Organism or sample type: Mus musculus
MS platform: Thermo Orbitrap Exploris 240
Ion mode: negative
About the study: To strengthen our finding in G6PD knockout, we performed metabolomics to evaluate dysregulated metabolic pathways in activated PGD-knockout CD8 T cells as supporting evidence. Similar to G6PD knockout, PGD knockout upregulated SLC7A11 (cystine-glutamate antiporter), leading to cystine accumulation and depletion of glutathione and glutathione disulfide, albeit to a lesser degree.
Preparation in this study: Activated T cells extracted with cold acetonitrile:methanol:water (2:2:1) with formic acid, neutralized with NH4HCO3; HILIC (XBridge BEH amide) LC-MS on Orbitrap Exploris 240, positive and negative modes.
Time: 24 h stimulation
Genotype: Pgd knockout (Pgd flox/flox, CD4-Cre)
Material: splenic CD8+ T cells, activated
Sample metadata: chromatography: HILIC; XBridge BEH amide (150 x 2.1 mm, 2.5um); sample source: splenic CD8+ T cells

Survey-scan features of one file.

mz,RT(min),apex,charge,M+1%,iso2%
119.017,1.10,7.5e5,-,-,-
116.929,1.10,7.0e5,-,-,-
214.833,1.17,5.4e5,-,-,-
116.929,1.34,7.7e5,-,-,-
116.934,1.34,7.6e5,-,-,-
130.931,1.39,7.7e5,-,-,-
94.980,1.39,5.1e4,-,-,-
214.833,1.44,5.2e5,-,-,-
212.835,1.44,4.3e5,-,-,-
212.835,1.79,4.8e5,-,-,-
103.957,1.79,4.1e5,-,-,-
258.122,1.79,1.4e5,2,25,-
286.135,1.79,1.1e5,2,27,-
288.141,1.79,8.0e4,2,20,-
279.127,1.79,7.9e4,2,20,-
236.109,1.79,7.9e4,-,-,-
360.108,1.79,5.6e4,-,-,-
119.017,1.81,7.5e5,-,-,-
214.833,1.81,5.8e5,-,-,-
149.945,1.81,4.2e5,-,-,-
547.262,1.81,3.7e5,1,25,7
274.627,1.81,2.8e5,-,-,-
569.244,1.81,2.1e5,1,24,-
258.104,1.81,1.3e5,2,28,-
222.093,1.81,1.1e5,-,-,-
605.315,1.81,9.2e4,-,-,-
282.057,1.81,6.4e4,-,-,-
274.631,1.81,4.8e4,-,-,-
266.120,1.83,4.9e5,2,22,-
489.277,1.83,3.8e5,1,30,4
132.929,1.83,3.7e5,-,-,-
260.110,1.83,1.1e5,-,-,-
433.140,1.83,1.0e5,1,29,-
221.085,1.83,7.7e4,-,-,-
340.966,1.83,6.8e4,-,-,-
519.230,1.83,3.5e4,-,-,-
267.117,1.83,3.4e4,-,-,-
169.834,1.85,1.1e5,-,-,-
171.832,1.85,4.9e4,-,-,-
230.091,1.85,4.4e4,-,-,-
